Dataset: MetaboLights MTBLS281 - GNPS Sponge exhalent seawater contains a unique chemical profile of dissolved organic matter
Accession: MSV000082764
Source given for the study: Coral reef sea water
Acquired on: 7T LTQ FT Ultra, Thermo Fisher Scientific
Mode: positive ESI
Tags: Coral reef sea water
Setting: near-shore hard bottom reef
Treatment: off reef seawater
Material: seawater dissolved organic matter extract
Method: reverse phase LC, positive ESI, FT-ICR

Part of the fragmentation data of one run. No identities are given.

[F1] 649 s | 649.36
631.269, 100.0% | 605.177, 25.0% | 632.261, 22.9% | 617.116, 14.8% | 587.334, 9.8% | 640.478, 9.1% | 639.736, 8.6% | 613.127, 8.3% | 630.693, 7.9% | 603.141, 7.2%

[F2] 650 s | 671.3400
613.365, 100.0% | 653.142, 37.8% | 614.356, 17.9% | 654.018, 11.4% | 627.221, 10.4% | 635.258, 7.1% | 661.912, 5.4% | 609.238, 3.9% | 639.164, 3.4% | 671.350, 3.0%

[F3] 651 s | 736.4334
719.224, 100.0% | 718.099, 33.5% | 700.247, 5.6% | 674.253, 5.0% | 692.115, 5.0% | 701.004, 4.8% | 428.141, 2.8% | 727.907, 2.7% | 437.399, 2.6% | 693.247, 2.6%

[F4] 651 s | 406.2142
388.215, 100.0% | 376.250, 83.9% | 308.166, 37.6% | 370.281, 17.3% | 377.251, 16.2% | 362.174, 14.6% | 216.063, 12.2% | 360.212, 12.1% | 389.115, 10.8% | 352.220, 9.1%

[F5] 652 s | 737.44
719.153, 100.0% | 720.125, 80.9% | 693.255, 17.6% | 701.565, 13.1% | 702.317, 10.3% | 675.196, 7.3% | 657.420, 6.0% | 728.776, 5.2% | 694.319, 5.1% | 676.632, 4.9%

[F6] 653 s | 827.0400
809.137, 100.0% | 808.199, 90.7% | 782.237, 13.4% | 791.264, 11.1% | 664.395, 8.9% | 724.284, 8.4% | 789.487, 8.0% | 783.265, 7.3% | 786.499, 7.2% | 764.321, 6.9%

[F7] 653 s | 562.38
544.152, 100.0% | 545.133, 48.0% | 517.173, 29.8% | 518.261, 22.0% | 526.171, 9.8% | 500.244, 9.6% | 527.037, 9.5% | 459.294, 9.3% | 434.208, 8.4% | 516.173, 7.2%

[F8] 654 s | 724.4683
679.174, 100.0% | 706.225, 37.5% | 680.197, 10.7% | 707.228, 8.0% | 635.261, 7.7% | 353.137, 5.9% | 715.137, 5.9% | 441.130, 5.7% | 309.131, 5.0% | 688.514, 4.1%

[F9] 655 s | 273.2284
214.103, 100.0% | 113.968, 54.5% | 182.053, 23.4% | 224.166, 7.7% | 255.119, 7.2% | 160.023, 6.8% | 256.083, 6.7% | 128.139, 3.5% | 227.038, 2.5%

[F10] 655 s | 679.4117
661.229, 100.0% | 635.273, 37.5% | 662.240, 24.1% | 660.298, 19.0% | 396.997, 19.0% | 264.884, 17.5% | 353.169, 16.2% | 591.245, 15.5% | 484.987, 13.7% | 617.197, 11.9%

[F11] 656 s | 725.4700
679.144, 100.0% | 680.170, 99.9% | 707.243, 54.6% | 681.274, 14.7% | 708.243, 12.1% | 715.951, 8.5% | 264.983, 8.1% | 706.707, 7.3% | 663.285, 7.3% | 309.205, 7.3%

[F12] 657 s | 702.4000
702.410, 100.0% | 684.223, 11.3% | 666.126, 3.2% | 658.269, 2.6% | 685.270, 2.2% | 693.237, 2.0% | 683.589, 1.5% | 670.138, 1.4% | 666.998, 1.2% | 640.122, 1.2%

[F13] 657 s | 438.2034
376.240, 100.0% | 340.228, 20.0% | 420.194, 10.7% | 377.204, 10.4% | 260.236, 8.3% | 242.237, 5.6% | 394.142, 3.1% | 419.203, 3.0% | 421.104, 2.8%

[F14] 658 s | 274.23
215.136, 100.0% | 256.097, 45.2% | 113.928, 44.4% | 214.035, 25.7% | 183.056, 25.0% | 114.917, 24.4% | 257.122, 19.6% | 228.139, 10.0% | 230.023, 7.3% | 161.053, 6.4%

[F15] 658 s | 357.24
339.087, 100.0% | 340.181, 90.1% | 311.179, 20.7% | 357.245, 17.2% | 313.297, 16.5% | 338.248, 15.3% | 321.192, 14.0% | 312.143, 13.8% | 329.202, 9.8% | 349.344, 9.1%

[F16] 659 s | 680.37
662.232, 100.0% | 663.256, 87.2% | 616.998, 32.4% | 635.230, 30.0% | 661.405, 21.0% | 636.162, 16.8% | 644.843, 13.2% | 529.440, 11.8% | 411.106, 11.0% | 323.024, 10.8%

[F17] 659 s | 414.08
396.072, 100.0% | 268.160, 96.7% | 286.139, 27.9% | 353.959, 17.4% | 395.199, 13.2% | 226.075, 11.9% | 208.078, 9.9% | 397.107, 8.4% | 335.999, 8.2% | 370.123, 6.2%

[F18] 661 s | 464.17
446.113, 100.0% | 445.143, 57.5% | 447.200, 19.0% | 428.131, 17.2% | 420.126, 16.7% | 416.870, 16.1% | 418.189, 11.4% | 289.167, 10.2% | 402.188, 9.7% | 419.181, 9.0%

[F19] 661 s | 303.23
285.135, 100.0% | 242.199, 82.8% | 214.133, 82.4% | 261.163, 14.9% | 144.044, 14.0% | 286.018, 13.2% | 257.032, 12.8% | 259.162, 10.2% | 243.086, 9.8% | 275.100, 8.4%

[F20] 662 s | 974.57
955.968, 100.0% | 957.412, 19.3% | 956.581, 18.2% | 474.188, 16.7% | 938.444, 15.8% | 930.354, 14.8% | 879.747, 14.7% | 766.056, 9.5% | 933.395, 9.1% | 900.981, 7.7%

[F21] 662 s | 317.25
158.028, 100.0% | 257.136, 54.0% | 299.089, 40.2% | 115.952, 22.4% | 258.171, 19.6% | 251.160, 11.5% | 300.238, 10.0% | 160.042, 8.7% | 271.062, 7.2% | 273.061, 6.7%

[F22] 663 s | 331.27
257.226, 100.0% | 313.116, 59.5% | 331.272, 42.1% | 275.201, 37.7% | 251.176, 29.9% | 314.158, 26.9% | 283.164, 20.8% | 258.301, 15.1% | 239.134, 9.9% | 169.096, 9.0%

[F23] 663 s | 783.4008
765.169, 100.0% | 369.247, 25.6% | 387.198, 20.4% | 415.119, 18.6% | 302.074, 14.7% | 752.381, 13.8% | 739.172, 13.6% | 765.705, 9.5% | 766.441, 8.6% | 761.360, 6.5%

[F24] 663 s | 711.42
694.136, 100.0% | 693.126, 88.5% | 702.721, 12.0% | 676.150, 10.3% | 667.071, 8.2% | 675.134, 7.0% | 701.622, 5.8% | 650.149, 4.5% | 648.700, 4.1% | 679.193, 4.1%

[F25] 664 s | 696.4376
679.270, 100.0% | 678.223, 40.3% | 635.245, 6.5% | 661.204, 4.5% | 660.269, 4.4% | 634.237, 3.9% | 652.337, 3.8% | 651.666, 3.6% | 617.202, 3.5% | 397.010, 3.1%

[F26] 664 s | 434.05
416.015, 100.0% | 415.157, 18.8% | 288.163, 17.9% | 416.919, 4.7% | 398.153, 3.6% | 388.108, 3.5% | 306.168, 2.5% | 387.092, 2.5% | 372.162, 2.2% | 371.236, 2.0%

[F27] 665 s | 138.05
95.918, 100.0% | 96.925, 38.3% | 109.973, 28.1% | 95.036, 15.0% | 80.876, 8.5% | 68.957, 4.8% | 106.097, 4.6% | 55.987, 3.2%

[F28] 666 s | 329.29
267.188, 100.0% | 311.111, 76.2% | 154.086, 35.7% | 312.055, 31.0% | 197.076, 25.0% | 241.152, 20.2% | 242.097, 19.2% | 225.139, 16.0% | 259.309, 13.4% | 284.225, 12.8%

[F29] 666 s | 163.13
106.958, 100.0% | 88.925, 28.9% | 132.978, 17.8% | 100.988, 7.7% | 121.009, 7.5% | 134.960, 7.4% | 145.024, 6.0%

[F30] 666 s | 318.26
300.116, 100.0% | 272.165, 43.7% | 258.177, 38.5% | 158.944, 32.3% | 158.067, 30.8% | 301.124, 19.3% | 290.287, 10.4% | 288.213, 9.3% | 259.143, 9.0% | 274.091, 7.5%

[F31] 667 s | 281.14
263.029, 100.0% | 235.082, 14.1% | 245.165, 13.9% | 264.014, 12.1% | 219.150, 9.4% | 237.061, 8.1% | 253.245, 8.0% | 221.017, 7.5% | 262.234, 7.2% | 236.030, 6.3%

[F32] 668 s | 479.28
461.175, 100.0% | 462.106, 31.4% | 460.253, 27.5% | 443.278, 12.5% | 434.230, 12.4% | 435.228, 10.6% | 444.269, 8.3% | 433.192, 8.2% | 398.131, 6.6% | 417.270, 5.9%

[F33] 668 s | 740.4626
724.181, 100.0% | 723.151, 84.0% | 705.204, 11.4% | 697.063, 4.0% | 709.191, 3.9% | 353.075, 3.4% | 706.237, 3.1% | 731.761, 3.1% | 535.217, 3.0% | 576.479, 3.0%

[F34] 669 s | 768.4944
723.207, 100.0% | 750.220, 81.5% | 751.150, 23.5% | 732.155, 17.4% | 724.106, 16.6% | 309.158, 8.9% | 441.098, 8.7% | 353.016, 8.4% | 635.290, 8.0% | 736.205, 7.2%

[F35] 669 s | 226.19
184.153, 100.0% | 209.113, 51.1% | 166.092, 36.3% | 85.988, 28.2% | 208.083, 26.6% | 167.164, 6.6% | 112.983, 6.4% | 71.908, 6.1% | 198.036, 5.7% | 180.188, 4.1%

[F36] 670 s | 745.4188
727.180, 100.0% | 701.234, 17.8% | 728.350, 17.3% | 736.068, 12.8% | 709.401, 10.7% | 708.885, 8.9% | 655.191, 8.0% | 613.393, 7.3% | 665.242, 6.4% | 683.252, 6.3%

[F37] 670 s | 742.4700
724.151, 100.0% | 725.121, 81.2% | 706.219, 6.5% | 732.988, 6.3% | 698.060, 5.9% | 710.344, 3.9% | 309.103, 3.8% | 722.378, 3.5% | 707.070, 3.0% | 681.211, 2.6%

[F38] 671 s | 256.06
210.064, 100.0% | 209.039, 80.2% | 212.062, 61.6% | 175.019, 49.1% | 174.068, 11.1% | 238.018, 10.6% | 237.095, 8.2% | 226.019, 4.5% | 128.032, 3.2% | 239.115, 2.8%

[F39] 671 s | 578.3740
561.106, 100.0% | 560.175, 51.9% | 542.092, 10.2% | 534.276, 8.1% | 569.076, 6.1% | 543.288, 5.3% | 535.106, 5.1% | 533.102, 3.8% | 546.162, 3.7% | 473.364, 3.5%

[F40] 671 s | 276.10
258.046, 100.0% | 230.230, 18.4% | 259.119, 12.3% | 232.197, 9.9% | 234.069, 8.6% | 231.144, 6.7% | 247.175, 6.6% | 216.145, 6.5% | 248.067, 6.3% | 176.016, 4.6%

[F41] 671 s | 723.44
705.157, 100.0% | 679.296, 19.3% | 705.764, 15.2% | 706.330, 12.9% | 714.745, 12.6% | 397.053, 10.8% | 691.670, 10.7% | 669.312, 10.7% | 661.262, 8.2% | 709.124, 7.9%

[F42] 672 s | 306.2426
166.072, 100.0% | 288.209, 14.0% | 262.177, 2.8% | 260.161, 2.8% | 289.112, 2.6% | 123.964, 2.6%

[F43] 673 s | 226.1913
209.054, 100.0% | 167.098, 83.1% | 184.095, 80.5% | 185.130, 70.8% | 210.102, 67.4% | 166.121, 34.4% | 168.062, 27.7% | 85.943, 21.1% | 112.943, 15.7% | 71.886, 15.6%

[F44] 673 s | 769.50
751.257, 100.0% | 724.217, 43.8% | 723.284, 24.4% | 725.221, 12.9% | 752.217, 10.8% | 689.277, 9.6% | 707.061, 8.6% | 680.451, 7.6% | 737.077, 6.9% | 620.426, 6.3%

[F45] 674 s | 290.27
272.079, 100.0% | 273.026, 25.8% | 244.192, 14.1% | 97.002, 12.2% | 262.124, 11.7% | 230.117, 10.9% | 246.210, 9.3% | 248.142, 7.8% | 245.050, 7.3% | 254.048, 6.2%

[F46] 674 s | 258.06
211.954, 100.0% | 211.016, 95.1% | 214.043, 56.4% | 175.001, 47.1% | 240.102, 29.8% | 239.010, 15.4% | 209.926, 13.9% | 174.008, 12.6% | 213.009, 11.4% | 228.062, 7.1%

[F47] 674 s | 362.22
344.147, 100.0% | 220.981, 33.5% | 199.013, 26.2% | 318.127, 22.6% | 345.204, 22.5% | 316.204, 21.1% | 326.169, 15.4% | 176.969, 14.9% | 133.123, 12.8% | 243.012, 12.4%

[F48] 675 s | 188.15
169.973, 100.0% | 171.054, 46.4% | 142.039, 37.7% | 126.115, 36.3% | 160.018, 29.2% | 145.978, 21.3% | 128.032, 9.5% | 144.031, 9.3% | 143.190, 7.4% | 151.946, 6.4%

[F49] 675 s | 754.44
737.249, 100.0% | 736.332, 67.8% | 735.762, 15.6% | 710.286, 15.2% | 718.295, 9.6% | 485.281, 6.0% | 543.122, 5.8% | 427.120, 5.8% | 718.965, 5.4% | 719.509, 5.3%

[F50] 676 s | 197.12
179.030, 100.0% | 134.987, 17.4% | 136.976, 15.4% | 154.982, 14.9% | 161.080, 14.3% | 151.017, 9.4% | 180.060, 7.4% | 169.073, 5.6% | 153.057, 5.4% | 140.918, 4.9%

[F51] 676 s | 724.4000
706.167, 100.0% | 707.189, 35.4% | 688.217, 27.8% | 662.081, 15.9% | 680.292, 15.3% | 714.787, 11.7% | 642.335, 8.4% | 694.029, 7.3% | 670.502, 6.7% | 679.091, 5.8%

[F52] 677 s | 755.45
737.233, 100.0% | 738.226, 55.3% | 711.239, 22.2% | 719.285, 10.6% | 694.076, 9.7% | 720.364, 7.2% | 723.241, 6.9% | 678.965, 6.1% | 745.759, 4.3% | 736.449, 3.8%

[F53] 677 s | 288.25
127.980, 100.0% | 128.958, 33.8% | 270.056, 24.1% | 245.083, 7.3% | 271.126, 6.5% | 242.014, 6.0% | 205.134, 5.4% | 228.143, 3.9% | 229.142, 3.7% | 85.919, 3.0%

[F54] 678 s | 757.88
739.316, 100.0% | 740.208, 96.1% | 722.062, 24.4% | 695.231, 20.5% | 713.279, 19.4% | 701.519, 18.7% | 714.096, 17.4% | 721.224, 16.5% | 701.013, 14.6% | 741.278, 12.5%

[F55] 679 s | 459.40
441.094, 100.0% | 442.095, 79.9% | 414.149, 22.9% | 423.131, 19.5% | 415.173, 15.3% | 416.212, 12.3% | 424.080, 12.0% | 398.252, 9.8% | 450.679, 9.5% | 413.240, 9.1%

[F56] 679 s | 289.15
245.078, 100.0% | 271.079, 92.0% | 128.015, 68.6% | 205.023, 58.0% | 129.072, 40.6% | 243.039, 25.6% | 272.129, 13.6% | 260.981, 13.1% | 229.105, 11.1% | 253.093, 9.7%

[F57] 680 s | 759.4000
701.437, 100.0% | 741.193, 73.2% | 742.160, 15.4% | 715.267, 14.8% | 723.041, 12.8% | 702.299, 8.8% | 713.135, 8.3% | 743.126, 5.9% | 737.847, 5.7% | 759.394, 5.4%

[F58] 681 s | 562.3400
544.137, 100.0% | 545.205, 70.0% | 553.764, 23.4% | 527.008, 15.0% | 526.209, 11.6% | 518.264, 10.3% | 543.181, 9.9% | 552.507, 9.2% | 517.324, 8.4% | 553.055, 7.3%

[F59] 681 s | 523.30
505.169, 100.0% | 506.119, 26.7% | 504.384, 23.9% | 487.088, 22.0% | 479.240, 19.8% | 477.114, 13.8% | 514.051, 12.1% | 488.115, 8.1% | 493.117, 7.7% | 461.202, 7.4%

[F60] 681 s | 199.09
181.043, 100.0% | 82.965, 20.8% | 96.981, 19.2% | 120.953, 18.4% | 157.925, 16.3% | 171.152, 16.1% | 135.021, 15.2% | 153.015, 14.3% | 106.894, 13.3% | 163.016, 11.6%
